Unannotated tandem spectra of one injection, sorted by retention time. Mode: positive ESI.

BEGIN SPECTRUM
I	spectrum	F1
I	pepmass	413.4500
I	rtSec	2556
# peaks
255.3030 / 0.09
269.2384 / 0.07
273.1902 / 0.10
287.2998 / 0.07
301.1826 / 0.57
302.2137 / 0.08
313.1924 / 0.12
326.2852 / 0.11
351.4360 / 0.07
353.2392 / 0.20
354.0233 / 0.07
357.3145 / 0.21
366.3989 / 0.23
371.3352 / 0.12
385.4427 / 0.07
394.7458 / 0.08
395.4046 / 1.00
396.3596 / 0.28
END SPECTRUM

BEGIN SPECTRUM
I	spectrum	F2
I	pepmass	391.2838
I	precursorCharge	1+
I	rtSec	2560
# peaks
71.0744 / 0.12
113.0686 / 0.39
148.9600 / 0.91
166.9962 / 0.20
251.1231 / 0.02
260.9915 / 0.20
279.0860 / 1.00
280.0134 / 0.02
373.3216 / 0.09
374.2487 / 0.02
END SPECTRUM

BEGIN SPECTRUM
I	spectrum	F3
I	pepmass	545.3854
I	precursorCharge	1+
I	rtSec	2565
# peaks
310.1341 / 0.10
415.3846 / 0.10
457.5412 / 0.10
460.4852 / 0.13
471.5359 / 0.10
485.3373 / 0.26
487.3893 / 0.37
488.3926 / 0.21
489.3625 / 0.19
500.4214 / 0.28
501.4551 / 0.08
503.2516 / 0.08
509.4217 / 0.20
510.5205 / 0.16
526.7344 / 0.43
527.5441 / 1.00
528.5345 / 0.31
536.3773 / 0.09
END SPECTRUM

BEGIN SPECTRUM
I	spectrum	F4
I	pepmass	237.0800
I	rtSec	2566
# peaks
116.9680 / 0.52
134.9785 / 0.08
152.9890 / 0.02
195.0359 / 1.00
237.0830 / 0.15
END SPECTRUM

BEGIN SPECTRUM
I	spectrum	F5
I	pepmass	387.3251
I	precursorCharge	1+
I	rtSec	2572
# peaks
173.0549 / 0.10
201.0802 / 1.00
217.2068 / 0.04
219.0457 / 0.10
243.1365 / 0.07
369.4151 / 0.10
370.3905 / 0.02
END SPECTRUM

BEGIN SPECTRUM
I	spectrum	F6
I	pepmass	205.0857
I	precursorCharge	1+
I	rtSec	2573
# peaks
103.9480 / 0.05
105.1447 / 0.13
109.0541 / 0.15
113.1423 / 0.08
135.0158 / 0.12
144.0429 / 0.05
145.0683 / 0.07
146.9615 / 0.18
148.1921 / 0.12
149.0703 / 1.00
162.1240 / 0.05
163.0452 / 0.31
163.9297 / 0.14
171.1198 / 0.15
177.1781 / 0.11
186.1591 / 0.05
187.1381 / 0.32
188.1248 / 0.16
END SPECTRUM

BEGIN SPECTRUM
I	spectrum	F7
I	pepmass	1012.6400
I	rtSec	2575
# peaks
508.6012 / 0.20
556.5078 / 0.08
659.5751 / 0.10
670.4443 / 0.12
674.5137 / 0.09
789.5527 / 0.14
815.5258 / 0.09
816.5681 / 0.12
832.7791 / 0.09
849.3059 / 0.17
910.5850 / 0.11
923.2377 / 0.10
927.4561 / 0.28
930.9569 / 0.10
950.6869 / 0.07
954.4980 / 0.16
982.3022 / 0.10
994.7642 / 1.00
END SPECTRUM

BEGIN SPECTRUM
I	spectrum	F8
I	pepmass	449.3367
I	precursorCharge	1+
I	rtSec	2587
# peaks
123.1004 / 0.04
291.2603 / 0.03
305.3269 / 0.03
329.0542 / 0.03
345.4068 / 0.03
361.4284 / 0.04
365.2510 / 0.04
375.3538 / 0.06
387.2318 / 0.04
389.3077 / 0.05
390.3603 / 0.05
393.3416 / 0.13
407.4485 / 0.08
413.4181 / 0.12
431.4142 / 1.00
432.2778 / 0.09
433.2164 / 0.07
440.2980 / 0.04
END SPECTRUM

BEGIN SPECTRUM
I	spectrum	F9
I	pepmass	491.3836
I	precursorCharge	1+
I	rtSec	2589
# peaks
239.2645 / 0.05
349.3322 / 0.03
371.1284 / 0.08
403.4138 / 0.05
407.1935 / 0.03
421.4150 / 0.03
431.4293 / 0.19
433.4849 / 0.30
434.6739 / 0.04
435.4224 / 0.10
447.3762 / 0.05
449.5173 / 0.05
463.4659 / 0.04
473.4118 / 1.00
474.4257 / 0.16
482.6675 / 0.10
483.4020 / 0.04
491.3849 / 0.53
END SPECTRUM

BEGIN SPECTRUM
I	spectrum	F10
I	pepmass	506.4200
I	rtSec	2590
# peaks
102.0944 / 0.11
107.9672 / 0.13
108.0438 / 0.37
153.9944 / 0.16
170.9155 / 0.13
173.9499 / 0.18
174.1269 / 0.26
175.1291 / 0.17
186.9822 / 0.12
240.9362 / 0.33
318.9456 / 0.13
416.0861 / 0.15
424.9792 / 0.16
437.9613 / 0.14
488.4592 / 0.23
488.9481 / 1.00
END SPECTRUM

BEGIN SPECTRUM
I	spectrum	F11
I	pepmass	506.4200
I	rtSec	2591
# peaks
174.1114 / 0.05
237.2000 / 0.04
419.4106 / 0.06
420.8250 / 0.06
421.9346 / 0.07
430.4791 / 0.04
432.2451 / 0.07
443.7022 / 0.04
446.3569 / 0.17
448.4065 / 0.11
459.5365 / 0.07
460.5450 / 0.06
461.3147 / 0.06
471.3412 / 0.10
478.3681 / 0.04
488.4341 / 1.00
489.5119 / 0.58
497.9388 / 0.12
END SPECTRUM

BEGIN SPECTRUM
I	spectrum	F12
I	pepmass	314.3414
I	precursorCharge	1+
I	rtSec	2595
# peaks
296.3406 / 1.00
297.2905 / 0.04
END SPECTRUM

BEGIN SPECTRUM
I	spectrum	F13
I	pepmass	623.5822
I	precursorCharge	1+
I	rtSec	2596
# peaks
228.1314 / 0.05
286.1781 / 1.00
286.8135 / 0.07
539.0267 / 0.04
547.5742 / 0.42
563.6136 / 0.05
565.5570 / 0.05
567.3681 / 0.10
579.2690 / 0.04
587.3618 / 0.02
605.6480 / 0.12
606.5227 / 0.06
615.1836 / 0.02
END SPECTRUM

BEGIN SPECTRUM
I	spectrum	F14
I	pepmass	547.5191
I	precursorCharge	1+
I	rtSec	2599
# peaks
210.1350 / 1.00
227.2234 / 0.34
487.4767 / 0.02
512.5370 / 0.04
513.5364 / 0.02
529.5579 / 0.11
530.5421 / 0.86
531.4404 / 0.03
547.5162 / 0.11
END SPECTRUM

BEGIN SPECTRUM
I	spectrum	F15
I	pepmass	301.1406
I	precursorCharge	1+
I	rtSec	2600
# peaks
140.1420 / 0.01
240.2325 / 0.02
245.0772 / 0.01
282.2798 / 0.01
282.3148 / 0.01
283.1139 / 0.01
283.3208 / 0.01
301.1407 / 1.00
END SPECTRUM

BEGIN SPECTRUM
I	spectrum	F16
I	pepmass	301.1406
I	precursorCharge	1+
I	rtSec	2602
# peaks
122.1357 / 0.06
136.0892 / 0.10
141.1678 / 0.08
199.1830 / 0.10
218.2455 / 0.05
219.2063 / 0.08
227.1783 / 0.14
238.2547 / 0.07
241.1916 / 0.14
242.1757 / 0.10
244.1758 / 0.06
245.0767 / 0.06
255.2655 / 0.08
257.0701 / 0.08
282.2752 / 0.11
283.1768 / 1.00
284.0939 / 0.26
292.7628 / 0.09
END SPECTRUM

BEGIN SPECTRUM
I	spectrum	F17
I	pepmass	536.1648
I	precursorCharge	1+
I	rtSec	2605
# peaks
149.0446 / 0.47
167.0551 / 0.17
221.0841 / 0.10
223.0632 / 0.09
225.0425 / 0.03
239.0948 / 0.06
281.0506 / 0.57
299.0612 / 1.00
326.9647 / 0.02
341.0172 / 0.07
344.9760 / 0.20
355.0695 / 0.02
359.0279 / 0.15
415.0358 / 0.44
417.8559 / 0.05
476.8698 / 0.06
503.1054 / 0.03
END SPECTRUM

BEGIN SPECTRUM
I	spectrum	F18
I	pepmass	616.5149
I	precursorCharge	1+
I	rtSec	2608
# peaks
280.1602 / 0.86
308.2735 / 0.11
337.3208 / 0.21
453.4941 / 0.09
475.7976 / 0.09
476.8786 / 0.15
526.6909 / 0.09
530.1901 / 0.18
553.5369 / 0.11
556.3174 / 0.23
557.2911 / 0.10
558.6093 / 0.65
560.4890 / 0.08
581.4747 / 0.18
597.8161 / 0.15
598.5629 / 0.77
599.4802 / 1.00
607.9394 / 0.17
END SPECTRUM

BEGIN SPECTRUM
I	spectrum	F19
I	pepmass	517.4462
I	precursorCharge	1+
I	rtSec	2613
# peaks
363.3632 / 0.18
405.3462 / 1.00
405.9465 / 0.08
445.4426 / 0.05
499.4796 / 0.03
502.4839 / 0.16
END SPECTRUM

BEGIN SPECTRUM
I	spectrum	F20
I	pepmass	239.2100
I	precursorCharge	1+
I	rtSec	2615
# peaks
124.0663 / 0.17
125.0765 / 0.06
133.0913 / 0.03
138.1356 / 0.13
139.1061 / 0.14
140.0677 / 0.07
164.1322 / 0.10
166.1844 / 0.10
167.1345 / 0.08
178.2319 / 0.05
179.1450 / 0.04
182.1799 / 0.38
196.1742 / 0.17
197.1591 / 0.03
221.2000 / 1.00
222.1518 / 0.33
END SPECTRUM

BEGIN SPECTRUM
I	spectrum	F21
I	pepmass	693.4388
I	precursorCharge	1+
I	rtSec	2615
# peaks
124.9997 / 0.04
184.0730 / 1.00
185.0767 / 0.18
186.0773 / 0.06
401.1865 / 0.05
437.2045 / 0.06
457.2490 / 0.04
665.4320 / 0.10
693.4377 / 0.03
END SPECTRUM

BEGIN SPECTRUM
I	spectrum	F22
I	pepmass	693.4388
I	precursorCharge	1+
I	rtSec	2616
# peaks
183.9810 / 0.82
184.9300 / 0.17
186.1658 / 0.05
381.1747 / 0.04
423.3151 / 0.05
437.0024 / 0.06
608.0103 / 0.05
609.2700 / 0.07
633.8536 / 0.07
635.4135 / 0.90
637.3884 / 0.23
649.5472 / 0.06
657.5948 / 0.06
665.4646 / 0.50
666.4641 / 0.05
672.6841 / 0.05
675.5121 / 1.00
676.5255 / 0.16
END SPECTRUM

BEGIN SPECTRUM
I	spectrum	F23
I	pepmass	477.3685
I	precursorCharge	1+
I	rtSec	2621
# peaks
279.2146 / 0.03
309.3841 / 0.04
337.2701 / 0.02
353.3850 / 0.02
391.3664 / 0.03
393.2351 / 0.03
403.2485 / 0.07
416.3959 / 0.02
417.3566 / 0.07
418.4353 / 0.04
421.2632 / 0.10
432.4374 / 0.02
441.4252 / 0.08
442.4177 / 0.02
458.8687 / 0.16
459.4709 / 1.00
460.3426 / 0.29
468.6719 / 0.05
END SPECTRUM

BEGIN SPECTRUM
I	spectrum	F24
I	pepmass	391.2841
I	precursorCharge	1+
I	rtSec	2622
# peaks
71.0700 / 0.14
113.1058 / 0.36
149.0335 / 0.97
167.0010 / 0.18
251.0898 / 0.03
260.9972 / 0.23
279.1470 / 1.00
335.2222 / 0.03
363.1549 / 0.04
373.3565 / 0.07
END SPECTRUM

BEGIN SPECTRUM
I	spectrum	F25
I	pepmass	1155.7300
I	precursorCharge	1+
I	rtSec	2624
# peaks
407.3417 / 0.34
592.0209 / 0.32
790.3613 / 0.50
807.9474 / 0.33
927.7521 / 0.52
941.7014 / 0.33
982.0519 / 0.49
988.0458 / 0.30
994.0625 / 0.50
1019.7990 / 0.39
1035.6425 / 0.34
1061.5876 / 0.37
1079.9850 / 0.57
1082.9921 / 0.42
1095.8159 / 0.27
1097.6943 / 0.53
1117.7908 / 0.32
1137.8683 / 1.00
END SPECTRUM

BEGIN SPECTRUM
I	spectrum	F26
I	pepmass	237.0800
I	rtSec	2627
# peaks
116.9679 / 0.52
134.9784 / 0.08
152.9889 / 0.02
195.0358 / 1.00
237.0828 / 0.14
END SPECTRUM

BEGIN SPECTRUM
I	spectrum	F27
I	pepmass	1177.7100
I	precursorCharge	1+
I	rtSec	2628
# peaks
723.5551 / 0.02
724.5599 / 0.03
884.6075 / 0.15
885.6092 / 0.41
886.6115 / 1.00
1133.7163 / 0.08
1159.6940 / 0.03
1177.7050 / 0.07
END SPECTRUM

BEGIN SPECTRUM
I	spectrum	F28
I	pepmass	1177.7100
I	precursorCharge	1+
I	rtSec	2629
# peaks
884.7427 / 0.15
885.7318 / 0.45
886.6906 / 1.00
887.4337 / 0.06
1133.7754 / 0.02
1159.7960 / 0.06
END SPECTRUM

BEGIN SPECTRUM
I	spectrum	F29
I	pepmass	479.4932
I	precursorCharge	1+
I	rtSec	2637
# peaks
140.0662 / 0.89
404.4048 / 0.02
405.4154 / 0.13
419.3446 / 0.03
421.2917 / 0.02
433.2664 / 0.02
434.3775 / 0.10
443.4158 / 0.03
461.3960 / 0.27
462.3755 / 0.08
479.4865 / 1.00
END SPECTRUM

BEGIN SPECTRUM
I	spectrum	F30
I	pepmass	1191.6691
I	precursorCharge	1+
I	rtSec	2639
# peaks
98.9751 / 0.03
158.9962 / 0.06
170.9961 / 0.14
185.0118 / 0.03
194.9962 / 0.03
201.0064 / 0.06
213.0067 / 0.02
219.0173 / 0.04
261.0276 / 1.00
279.0382 / 0.31
321.0488 / 0.02
338.2349 / 0.03
380.2466 / 0.13
392.2473 / 0.02
394.2610 / 0.03
542.2994 / 0.07
900.5809 / 0.06
END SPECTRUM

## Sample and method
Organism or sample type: Homo sapiens
Acquired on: LTQ Orbitrap Velos
Time: 0 h
Material: primary human airway epithelial cells
Treatment: icMERS-CoV infection
Extract: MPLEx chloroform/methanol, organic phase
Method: lipidomics, positive mode, LTQ Orbitrap Velos, HSS T3 column
Data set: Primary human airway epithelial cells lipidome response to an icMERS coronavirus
